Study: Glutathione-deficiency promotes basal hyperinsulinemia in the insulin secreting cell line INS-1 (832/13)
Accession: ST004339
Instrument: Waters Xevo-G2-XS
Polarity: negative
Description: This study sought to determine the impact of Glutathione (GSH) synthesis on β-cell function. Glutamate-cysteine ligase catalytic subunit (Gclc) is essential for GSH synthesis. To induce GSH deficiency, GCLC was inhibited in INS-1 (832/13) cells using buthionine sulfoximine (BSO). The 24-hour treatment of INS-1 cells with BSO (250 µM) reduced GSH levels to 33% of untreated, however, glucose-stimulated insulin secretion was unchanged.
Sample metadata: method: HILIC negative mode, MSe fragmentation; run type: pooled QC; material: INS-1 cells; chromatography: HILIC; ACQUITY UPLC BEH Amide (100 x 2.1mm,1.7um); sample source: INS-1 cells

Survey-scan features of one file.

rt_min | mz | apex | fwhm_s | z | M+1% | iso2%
6.81 | 350.943 | 2.2e3 | 7 | - | - | -
6.83 | 445.132 | 5.0e3 | 4 | - | - | -
6.83 | 382.135 | 3.6e3 | 5 | - | - | -
6.83 | 180.065 | 3.3e3 | 27 | - | - | -
6.83 | 418.112 | 3.1e3 | 4 | - | - | -
6.83 | 176.843 | 2.4e3 | 24 | - | - | -
6.84 | 280.105 | 3.0e4 | 11 | 1 | 17 | -
6.84 | 94.980 | 1.7e4 | 31 | - | - | -
6.84 | 366.122 | 1.4e4 | 8 | - | - | -
6.84 | 305.135 | 7.2e3 | 13 | - | - | -
6.84 | 154.061 | 7.2e3 | 16 | 1 | 11 | -
6.84 | 76.968 | 6.7e3 | 28 | - | - | -
6.84 | 118.048 | 5.2e3 | 20 | - | - | -
6.84 | 322.067 | 4.5e3 | 14 | - | - | -
6.84 | 365.123 | 3.5e3 | 6 | - | - | -
6.84 | 181.024 | 2.6e3 | 32 | - | - | -
6.84 | 189.086 | 2.3e3 | 11 | - | - | -
6.84 | 392.091 | 2.2e3 | 9 | - | - | -
6.86 | 421.074 | 1.8e4 | 5 | 1 | 15 | -
6.86 | 436.227 | 1.1e4 | 4 | - | - | -
6.86 | 238.091 | 4.7e3 | 8 | - | - | -
6.86 | 119.016 | 4.3e3 | 30 | - | - | -
6.86 | 335.147 | 3.3e3 | 7 | - | - | -
6.86 | 178.982 | 3.1e3 | 14 | - | - | -
6.86 | 431.150 | 2.8e3 | 16 | - | - | -
6.86 | 381.105 | 2.6e3 | 6 | - | - | -
6.88 | 412.031 | 7.4e4 | 3 | 1 | 11 | -
6.88 | 306.083 | 3.3e4 | 9 | - | - | -
6.88 | 633.318 | 1.5e4 | 4 | 1 | 29 | -
6.88 | 558.064 | 1.1e4 | 4 | - | - | -
6.88 | 204.052 | 9.9e3 | 9 | - | - | -
6.88 | 478.180 | 8.7e3 | 6 | - | - | -
6.88 | 186.039 | 8.2e3 | 12 | - | - | -
6.88 | 359.126 | 5.5e3 | 7 | - | - | -
6.88 | 238.094 | 4.9e3 | 22 | - | - | -
6.88 | 381.111 | 2.6e3 | 10 | - | - | -
6.88 | 210.061 | 2.4e3 | 24 | - | - | -
6.88 | 278.124 | 2.3e3 | 14 | - | - | -
6.88 | 324.093 | 2.2e3 | 7 | - | - | -
6.90 | 469.163 | 2.0e4 | 6 | 1 | 18 | -
6.90 | 693.295 | 1.7e4 | 4 | - | - | -
6.90 | 508.141 | 9.2e3 | 5 | - | - | -
6.90 | 448.167 | 8.7e3 | 5 | - | - | -
6.90 | 458.221 | 7.5e3 | 4 | - | - | -
6.90 | 343.091 | 6.3e3 | 5 | - | - | -
6.90 | 601.276 | 4.7e3 | 4 | - | - | -
6.90 | 286.061 | 4.1e3 | 21 | - | - | -
6.90 | 449.157 | 3.7e3 | 15 | - | - | -
6.90 | 116.070 | 3.6e3 | 16 | - | - | -
6.90 | 288.073 | 3.2e3 | 8 | - | - | -
6.90 | 210.057 | 2.5e3 | 8 | - | - | -
6.90 | 127.050 | 2.3e3 | 13 | - | - | -
6.90 | 326.126 | 2.3e3 | 19 | - | - | -
6.91 | 203.104 | 6.4e3 | 14 | - | - | -
6.91 | 130.086 | 5.7e3 | 19 | - | - | -
6.91 | 864.418 | 5.0e3 | 5 | 2 | 84 | -
6.91 | 174.954 | 4.5e3 | 7 | - | - | -
6.91 | 221.031 | 4.0e3 | 15 | - | - | -
6.91 | 567.197 | 3.7e3 | 15 | 1 | 43 | -
6.91 | 363.103 | 2.4e3 | 10 | - | - | -
6.91 | 374.082 | 2.1e3 | 10 | - | - | -
6.91 | 242.104 | 2.1e3 | 7 | - | - | -
6.91 | 256.233 | 2.1e3 | 16 | - | - | -
6.93 | 172.958 | 5.8e4 | 15 | - | - | -
6.93 | 154.946 | 3.2e4 | 15 | - | - | -
6.93 | 196.993 | 2.1e4 | 15 | 1 | 14 | -
6.93 | 232.925 | 1.4e4 | 14 | - | - | -
6.93 | 391.146 | 1.1e4 | 4 | - | - | -
6.93 | 429.059 | 1.0e4 | 7 | - | - | -
6.93 | 425.121 | 7.5e3 | 15 | - | - | -
6.93 | 229.082 | 7.4e3 | 4 | - | - | -
6.93 | 173.957 | 5.5e3 | 16 | - | - | -
6.93 | 496.158 | 5.3e3 | 15 | 1 | 46 | -
6.93 | 371.105 | 4.3e3 | 16 | 1 | 32 | 105
6.93 | 292.891 | 3.9e3 | 15 | - | - | -
6.93 | 178.842 | 3.6e3 | 25 | - | - | -
6.93 | 256.958 | 2.9e3 | 10 | - | - | -
6.93 | 364.103 | 2.9e3 | 8 | - | - | -
6.93 | 208.935 | 2.9e3 | 15 | - | - | -
6.93 | 320.146 | 2.5e3 | 19 | - | - | -
6.93 | 513.179 | 2.4e3 | 14 | - | - | -
6.93 | 297.155 | 2.2e3 | 10 | - | - | -
6.95 | 171.006 | 1.2e4 | 5 | - | - | -
6.95 | 426.153 | 2.6e3 | 8 | - | - | -
6.95 | 1198.597 | 2.5e3 | 9 | 3 | 114 | -
6.95 | 214.916 | 2.4e3 | 14 | - | - | -
6.96 | 219.560 | 6.2e4 | 4 | - | - | -
6.96 | 197.567 | 7.8e3 | 3 | - | - | -
6.96 | 325.184 | 7.0e3 | 23 | - | - | -
6.96 | 311.168 | 6.4e3 | 22 | - | - | -
6.96 | 120.011 | 5.4e3 | 4 | - | - | -
6.96 | 194.057 | 2.4e3 | 5 | - | - | -
6.96 | 297.151 | 2.4e3 | 9 | - | - | -
6.98 | 477.190 | 3.7e4 | 3 | 1 | 18 | -
6.98 | 492.024 | 3.3e4 | 4 | - | - | -
6.98 | 493.028 | 2.0e4 | 4 | - | - | -
6.98 | 562.035 | 1.8e4 | 6 | - | - | -
6.98 | 435.123 | 9.0e3 | 5 | - | - | -
6.98 | 1073.506 | 2.4e3 | 4 | 2 | 95 | -
7.00 | 252.914 | 2.7e4 | 4 | 1 | 12 | -
7.00 | 156.926 | 2.5e4 | 5 | - | - | -
7.00 | 175.937 | 1.3e4 | 5 | - | - | -
7.00 | 408.009 | 9.1e3 | 5 | - | - | -
7.00 | 632.206 | 5.1e3 | 5 | - | - | -
7.00 | 134.046 | 4.2e3 | 18 | - | - | -
7.00 | 314.862 | 4.0e3 | 4 | - | - | -
7.02 | 661.091 | 6.5e4 | 4 | 1 | 28 | -
7.02 | 79.956 | 6.3e4 | 4 | - | - | -
7.02 | 97.958 | 1.4e4 | 5 | - | - | -
7.02 | 168.042 | 7.8e3 | 7 | - | - | -
7.03 | 130.088 | 4.8e4 | 4 | - | - | -
7.04 | 282.030 | 5.7e4 | 5 | - | - | -
7.04 | 303.034 | 3.9e4 | 5 | 2 | 25 | -
7.04 | 726.024 | 3.8e4 | 5 | - | - | -
7.04 | 494.044 | 3.1e4 | 4 | - | - | -
7.04 | 748.008 | 1.1e4 | 4 | - | - | -
7.06 | 384.985 | 4.2e4 | 4 | - | - | -
7.06 | 710.047 | 2.4e4 | 5 | - | - | -
7.06 | 202.071 | 1.9e4 | 5 | - | - | -
7.06 | 617.054 | 9.4e3 | 5 | - | - | -
7.06 | 635.062 | 9.1e3 | 8 | - | - | -
7.06 | 644.031 | 6.0e3 | 5 | - | - | -
7.06 | 752.096 | 4.8e3 | 6 | - | - | -
7.06 | 296.913 | 3.8e3 | 6 | - | - | -
7.06 | 272.955 | 3.6e3 | 5 | - | - | -
7.06 | 632.072 | 3.3e3 | 6 | - | - | -
7.06 | 788.026 | 2.9e3 | 5 | - | - | -
7.08 | 333.058 | 2.9e4 | 5 | - | - | -
7.08 | 837.402 | 1.1e4 | 4 | 2 | 78 | -
7.08 | 867.958 | 5.6e3 | 5 | - | - | -
7.08 | 845.971 | 5.6e3 | 5 | - | - | -
7.08 | 449.138 | 3.0e3 | 8 | - | - | -
7.10 | 158.924 | 4.4e4 | 3 | - | - | -
7.10 | 707.033 | 4.2e4 | 3 | - | - | -
7.10 | 293.134 | 8.0e3 | 6 | - | - | -
7.11 | 323.355 | 2.9e4 | 4 | - | - | -
7.11 | 129.018 | 2.7e4 | 4 | - | - | -
7.11 | 522.981 | 2.3e4 | 3 | - | - | -
7.11 | 584.267 | 1.5e4 | 4 | 2 | 59 | -
7.11 | 526.109 | 1.0e4 | 7 | - | - | -
7.11 | 537.096 | 9.7e3 | 4 | - | - | -
7.11 | 111.008 | 8.7e3 | 4 | - | - | -
7.11 | 834.087 | 7.9e3 | 4 | - | - | -
7.11 | 345.009 | 6.8e3 | 5 | - | - | -
7.11 | 85.028 | 6.8e3 | 4 | - | - | -
7.11 | 234.873 | 3.9e3 | 4 | - | - | -
7.11 | 310.851 | 3.6e3 | 5 | - | - | -
7.11 | 119.016 | 2.6e3 | 6 | - | - | -
7.11 | 352.043 | 2.2e3 | 7 | - | - | -
7.11 | 198.948 | 2.2e3 | 5 | - | - | -
7.13 | 308.100 | 6.1e4 | 4 | 1 | 14 | -
7.13 | 1169.546 | 4.3e4 | 4 | 1 | 51 | -
7.13 | 563.124 | 2.9e4 | 4 | - | - | -
7.13 | 237.090 | 2.6e4 | 8 | - | - | -
7.13 | 365.120 | 2.3e4 | 4 | - | - | -
7.13 | 132.029 | 2.0e4 | 4 | - | - | -
7.13 | 487.099 | 2.0e4 | 3 | - | - | -
7.13 | 133.013 | 1.9e4 | 4 | - | - | -
7.13 | 395.131 | 1.4e4 | 5 | - | - | -
7.13 | 538.152 | 1.3e4 | 3 | - | - | -
7.13 | 146.044 | 9.2e3 | 4 | - | - | -
7.13 | 307.115 | 8.1e3 | 4 | - | - | -
7.13 | 434.140 | 7.3e3 | 3 | - | - | -
7.13 | 115.002 | 7.2e3 | 4 | - | - | -
7.13 | 580.101 | 6.9e3 | 4 | - | - | -
7.13 | 186.040 | 6.8e3 | 3 | - | - | -
7.13 | 409.148 | 6.0e3 | 5 | - | - | -
7.13 | 196.994 | 5.7e3 | 4 | - | - | -
7.13 | 128.034 | 4.7e3 | 4 | - | - | -
7.13 | 650.315 | 3.9e3 | 6 | 2 | 72 | -
7.13 | 376.101 | 3.5e3 | 4 | - | - | -
7.13 | 253.045 | 2.2e3 | 7 | - | - | -
7.13 | 312.172 | 2.2e3 | 8 | - | - | -
7.15 | 619.069 | 3.5e4 | 4 | - | - | -
7.15 | 585.072 | 3.3e4 | 3 | 1 | 16 | -
7.15 | 154.027 | 3.1e4 | 3 | - | - | -
7.15 | 480.975 | 1.6e4 | 4 | - | - | -
7.15 | 378.028 | 1.4e4 | 4 | - | - | -
7.15 | 622.069 | 1.3e4 | 6 | - | - | -
7.15 | 386.061 | 9.3e3 | 5 | - | - | -
7.15 | 138.978 | 6.6e3 | 22 | - | - | -
7.15 | 316.083 | 5.6e3 | 4 | - | - | -
7.15 | 329.006 | 4.7e3 | 9 | - | - | -
7.15 | 353.027 | 2.9e3 | 9 | - | - | -
7.15 | 556.054 | 2.7e3 | 7 | - | - | -
7.16 | 601.312 | 7.4e4 | 4 | 1 | 17 | -
7.16 | 232.925 | 2.0e4 | 4 | - | - | -
7.16 | 299.651 | 1.1e4 | 4 | - | - | -
7.16 | 478.787 | 4.5e3 | 9 | - | - | -
7.18 | 254.911 | 7.3e4 | 10 | 1 | 5 | -
7.18 | 174.946 | 6.9e4 | 19 | - | - | -
7.18 | 290.087 | 5.9e4 | 4 | - | - | -
7.18 | 240.895 | 5.9e4 | 11 | - | - | -
7.18 | 527.904 | 3.6e4 | 3 | - | - | -
7.18 | 509.984 | 3.5e4 | 3 | - | - | -
7.18 | 198.917 | 2.8e4 | 8 | - | - | -
7.18 | 370.051 | 2.8e4 | 3 | 1 | 13 | -
7.18 | 177.176 | 2.2e4 | 3 | - | - | -
7.18 | 387.049 | 2.1e4 | 10 | - | - | -
7.18 | 216.928 | 2.1e4 | 7 | - | - | -
7.18 | 554.778 | 1.3e4 | 4 | - | - | -
7.18 | 394.846 | 1.2e4 | 8 | 1 | 15 | -
7.18 | 634.742 | 1.2e4 | 4 | - | - | -
7.18 | 237.901 | 9.4e3 | 7 | - | - | -
7.18 | 482.962 | 8.7e3 | 4 | - | - | -
7.18 | 426.817 | 8.2e3 | 4 | - | - | -
7.18 | 652.757 | 7.8e3 | 4 | - | - | -
7.18 | 569.862 | 7.3e3 | 3 | - | - | -
7.18 | 362.953 | 3.5e3 | 5 | - | - | -
7.18 | 516.768 | 3.4e3 | 5 | - | - | -
7.18 | 496.786 | 3.3e3 | 7 | - | - | -
7.18 | 449.132 | 3.2e3 | 13 | - | - | -
7.18 | 322.894 | 3.0e3 | 5 | - | - | -
7.18 | 353.916 | 2.9e3 | 4 | - | - | -
7.18 | 160.928 | 2.6e3 | 4 | - | - | -
7.18 | 536.769 | 2.2e3 | 5 | - | - | -
7.20 | 298.859 | 6.5e4 | 5 | 1 | 5 | 6
7.20 | 210.027 | 5.7e4 | 4 | - | - | -
7.20 | 347.032 | 5.4e4 | 6 | - | - | -
7.20 | 280.845 | 3.8e4 | 5 | - | - | -
7.20 | 192.017 | 2.0e4 | 4 | - | - | -
7.20 | 367.970 | 1.7e4 | 4 | - | - | -
7.20 | 112.050 | 1.7e4 | 3 | - | - | -
7.20 | 329.986 | 1.7e4 | 4 | - | - | -
7.20 | 474.809 | 1.7e4 | 6 | 1 | 8 | 13
7.20 | 376.836 | 1.3e4 | 5 | - | - | -
7.20 | 418.880 | 1.1e4 | 5 | - | - | -
7.20 | 307.151 | 1.1e4 | 7 | - | - | -
7.20 | 156.935 | 9.9e3 | 9 | - | - | -
7.20 | 505.989 | 8.2e3 | 6 | - | - | -
7.20 | 358.825 | 6.4e3 | 4 | - | - | -
7.20 | 80.962 | 4.8e3 | 6 | - | - | -
7.20 | 396.837 | 4.2e3 | 4 | - | - | -
7.20 | 386.834 | 3.6e3 | 4 | - | - | -
7.20 | 320.908 | 3.1e3 | 6 | - | - | -
7.20 | 534.777 | 2.9e3 | 6 | - | - | -
7.20 | 349.028 | 2.7e3 | 8 | - | - | -
7.20 | 187.108 | 2.6e3 | 7 | - | - | -
7.20 | 180.973 | 2.4e3 | 6 | - | - | -
7.20 | 364.986 | 2.1e3 | 12 | - | - | -
7.22 | 308.099 | 6.1e4 | 5 | - | - | -
7.22 | 445.053 | 2.3e4 | 3 | - | - | -
7.22 | 188.055 | 2.1e4 | 4 | - | - | -
7.22 | 338.916 | 7.6e3 | 15 | - | - | -
7.22 | 436.806 | 7.3e3 | 8 | - | - | -
7.22 | 170.045 | 5.6e3 | 4 | - | - | -
7.22 | 381.984 | 4.6e3 | 6 | - | - | -
7.22 | 297.869 | 4.3e3 | 16 | - | - | -
7.22 | 396.053 | 4.1e3 | 5 | - | - | -
7.22 | 398.885 | 3.3e3 | 7 | - | - | -
7.22 | 175.946 | 3.2e3 | 18 | - | - | -
7.23 | 335.157 | 3.2e4 | 4 | 1 | 14 | -
7.23 | 467.091 | 2.6e4 | 5 | 1 | 19 | 10
7.23 | 621.084 | 1.5e4 | 4 | - | - | -
7.23 | 215.114 | 1.4e4 | 4 | - | - | -
7.23 | 380.015 | 1.3e4 | 6 | - | - | -
7.23 | 603.074 | 1.1e4 | 10 | - | - | -
7.23 | 433.132 | 1.0e4 | 4 | - | - | -
7.23 | 415.991 | 1.0e4 | 7 | - | - | -
7.23 | 541.047 | 7.0e3 | 6 | - | - | -
7.23 | 282.027 | 6.6e3 | 9 | - | - | -
7.23 | 497.165 | 6.2e3 | 6 | 1 | 29 | -
7.23 | 359.124 | 4.0e3 | 4 | - | - | -
7.23 | 135.943 | 4.0e3 | 5 | - | - | -
7.23 | 454.810 | 3.6e3 | 6 | - | - | -
7.23 | 455.116 | 2.4e3 | 5 | - | - | -
7.25 | 565.286 | 3.0e4 | 5 | - | - | -
7.25 | 317.057 | 2.1e4 | 5 | - | - | -
7.25 | 365.120 | 1.3e4 | 4 | - | - | -
7.25 | 331.897 | 1.0e4 | 5 | - | - | -
7.25 | 420.198 | 8.5e3 | 4 | - | - | -
7.25 | 587.030 | 8.0e3 | 5 | - | - | -
7.25 | 384.984 | 7.3e3 | 8 | - | - | -
7.25 | 588.104 | 3.7e3 | 7 | - | - | -
7.25 | 550.112 | 3.5e3 | 7 | - | - | -
7.25 | 514.779 | 2.6e3 | 14 | - | - | -
7.27 | 325.034 | 6.6e4 | 4 | 1 | 11 | 6
7.27 | 196.894 | 6.4e3 | 13 | 1 | 14 | -
7.27 | 337.080 | 3.6e3 | 5 | - | - | -
7.27 | 131.083 | 2.1e3 | 14 | - | - | -
7.28 | 1194.591 | 2.5e4 | 4 | 2 | 126 | -
7.28 | 796.390 | 9.0e3 | 4 | - | - | -
7.28 | 633.050 | 5.9e3 | 7 | - | - | -
7.28 | 796.724 | 5.8e3 | 4 | - | - | -
7.28 | 360.105 | 5.7e3 | 4 | - | - | -
7.28 | 291.965 | 5.5e3 | 9 | - | - | -
7.28 | 420.009 | 4.7e3 | 8 | - | - | -
7.28 | 173.096 | 4.0e3 | 9 | - | - | -
7.28 | 410.032 | 3.2e3 | 9 | - | - | -
7.28 | 401.940 | 3.1e3 | 5 | - | - | -
7.30 | 548.113 | 4.4e4 | 4 | 1 | 21 | 11
7.30 | 136.963 | 1.8e4 | 23 | - | - | -
7.30 | 452.034 | 9.4e3 | 8 | - | - | -
7.30 | 427.008 | 8.6e3 | 6 | - | - | -
7.30 | 279.944 | 6.8e3 | 6 | - | - | -
7.30 | 646.081 | 6.8e3 | 5 | - | - | -
7.30 | 482.016 | 5.3e3 | 4 | - | - | -
7.30 | 585.062 | 5.2e3 | 9 | 1 | 32 | -
7.30 | 514.038 | 4.4e3 | 3 | - | - | -
7.30 | 173.093 | 3.9e3 | 7 | - | - | -
7.30 | 479.012 | 3.6e3 | 5 | - | - | -
7.30 | 402.069 | 3.1e3 | 5 | - | - | -
7.30 | 313.048 | 2.8e3 | 12 | - | - | -
7.32 | 291.395 | 7.2e4 | 4 | - | - | -
7.32 | 273.073 | 3.5e4 | 4 | - | - | -
7.32 | 247.093 | 3.2e4 | 3 | - | - | -
7.32 | 619.069 | 1.2e4 | 5 | - | - | -
7.32 | 457.157 | 8.1e3 | 5 | - | - | -
7.32 | 217.988 | 6.1e3 | 6 | - | - | -
7.32 | 431.016 | 5.1e3 | 6 | - | - | -
7.32 | 159.112 | 5.1e3 | 4 | - | - | -
7.32 | 470.048 | 4.5e3 | 4 | - | - | -
7.32 | 164.010 | 3.3e3 | 4 | - | - | -
7.32 | 157.098 | 2.5e3 | 4 | - | - | -
7.32 | 960.470 | 2.5e3 | 6 | - | - | -
7.34 | 381.114 | 2.2e4 | 3 | - | - | -
7.34 | 453.076 | 1.7e4 | 3 | - | - | -
7.34 | 315.084 | 1.4e4 | 5 | - | - | -
7.34 | 274.058 | 8.2e3 | 7 | - | - | -
7.34 | 422.140 | 6.4e3 | 5 | - | - | -
7.34 | 328.021 | 4.9e3 | 19 | - | - | -
7.34 | 210.993 | 4.2e3 | 4 | - | - | -
7.34 | 363.106 | 3.4e3 | 5 | - | - | -
7.34 | 378.991 | 2.7e3 | 7 | - | - | -
7.34 | 343.059 | 2.2e3 | 46 | - | - | -
7.35 | 241.013 | 1.4e4 | 8 | - | - | -
7.35 | 554.030 | 5.6e3 | 4 | - | - | -
7.35 | 524.110 | 3.6e3 | 6 | - | - | -
7.35 | 178.885 | 3.0e3 | 6 | - | - | -
7.37 | 271.057 | 5.9e4 | 3 | - | - | -
7.37 | 296.869 | 4.4e4 | 18 | - | - | -
7.37 | 234.914 | 3.4e4 | 10 | - | - | -
7.37 | 387.046 | 3.3e4 | 22 | - | - | -
7.37 | 228.051 | 3.3e4 | 4 | - | - | -
7.37 | 314.880 | 3.2e4 | 18 | - | - | -
7.37 | 289.068 | 2.5e4 | 3 | - | - | -
7.37 | 246.061 | 2.4e4 | 4 | - | - | -
7.37 | 325.183 | 2.4e4 | 14 | 1 | 21 | -
7.37 | 388.060 | 1.8e4 | 6 | - | - | -
7.37 | 877.324 | 1.7e4 | 3 | - | - | -
7.37 | 374.847 | 1.6e4 | 8 | - | - | -
7.37 | 248.970 | 1.1e4 | 19 | - | - | -
7.37 | 339.200 | 1.0e4 | 13 | 1 | 24 | 11
7.37 | 297.151 | 7.0e3 | 13 | 1 | 22 | -
7.37 | 294.879 | 6.6e3 | 7 | - | - | -
7.37 | 265.146 | 6.5e3 | 15 | 1 | 18 | -
7.37 | 312.889 | 5.7e3 | 8 | - | - | -
7.37 | 583.208 | 4.3e3 | 5 | - | - | -
7.37 | 285.020 | 3.9e3 | 6 | - | - | -
7.37 | 434.809 | 3.9e3 | 9 | - | - | -
7.37 | 483.087 | 3.9e3 | 4 | - | - | -
7.37 | 888.103 | 3.8e3 | 3 | - | - | -
7.37 | 857.757 | 3.8e3 | 4 | - | - | -
7.37 | 858.427 | 3.8e3 | 4 | - | - | -
7.37 | 298.867 | 3.7e3 | 6 | - | - | -
7.37 | 315.879 | 3.4e3 | 16 | - | - | -
7.37 | 617.053 | 3.3e3 | 8 | - | - | -
7.37 | 392.050 | 2.7e3 | 8 | - | - | -
7.37 | 375.843 | 2.5e3 | 13 | - | - | -
7.37 | 210.058 | 2.3e3 | 134 | - | - | -
7.39 | 322.045 | 7.6e4 | 3 | - | - | -
7.39 | 399.923 | 7.4e4 | 5 | - | - | -
7.39 | 383.075 | 2.6e4 | 3 | - | - | -
7.39 | 356.989 | 2.0e4 | 5 | - | - | -
7.39 | 311.168 | 1.8e4 | 14 | 1 | 18 | 8
7.39 | 188.055 | 1.2e4 | 5 | - | - | -
7.39 | 128.034 | 7.9e3 | 15 | - | - | -
7.39 | 252.924 | 5.7e3 | 9 | - | - | -
7.39 | 809.159 | 4.5e3 | 4 | - | - | -
7.39 | 522.195 | 4.0e3 | 6 | - | - | -
7.39 | 235.913 | 3.2e3 | 9 | - | - | -
7.39 | 168.991 | 3.0e3 | 7 | - | - | -
7.39 | 283.263 | 3.0e3 | 23 | - | - | -
7.39 | 324.037 | 2.6e3 | 5 | - | - | -
7.39 | 498.046 | 2.5e3 | 8 | - | - | -
7.39 | 135.970 | 2.1e3 | 33 | - | - | -
7.40 | 390.116 | 3.0e4 | 5 | - | - | -
7.40 | 545.978 | 2.3e4 | 3 | - | - | -
7.40 | 442.014 | 9.0e3 | 5 | - | - | -
7.40 | 214.940 | 6.9e3 | 9 | - | - | -
7.40 | 319.957 | 4.4e3 | 4 | - | - | -
7.40 | 346.974 | 3.7e3 | 43 | - | - | -
7.40 | 290.967 | 2.6e3 | 4 | - | - | -
7.40 | 450.015 | 2.4e3 | 5 | - | - | -
7.42 | 408.011 | 6.6e4 | 4 | - | - | -
7.42 | 504.000 | 3.8e4 | 4 | - | - | -
7.42 | 448.004 | 3.1e4 | 4 | - | - | -
7.42 | 372.103 | 1.7e4 | 5 | 1 | 17 | -
7.42 | 485.991 | 9.4e3 | 4 | - | - | -
7.42 | 467.977 | 9.2e3 | 4 | - | - | -
7.42 | 172.956 | 7.7e3 | 16 | - | - | -
7.42 | 232.950 | 4.8e3 | 7 | - | - | -
7.42 | 583.051 | 4.4e3 | 6 | - | - | -
7.42 | 552.108 | 4.2e3 | 4 | - | - | -
7.44 | 408.125 | 4.1e4 | 6 | 1 | 16 | 6
7.44 | 320.988 | 1.8e4 | 3 | - | - | -
7.44 | 467.091 | 1.3e4 | 4 | - | - | -
7.44 | 187.108 | 1.2e4 | 6 | - | - | -
7.44 | 376.100 | 9.4e3 | 10 | - | - | -
7.44 | 538.188 | 5.2e3 | 6 | - | - | -
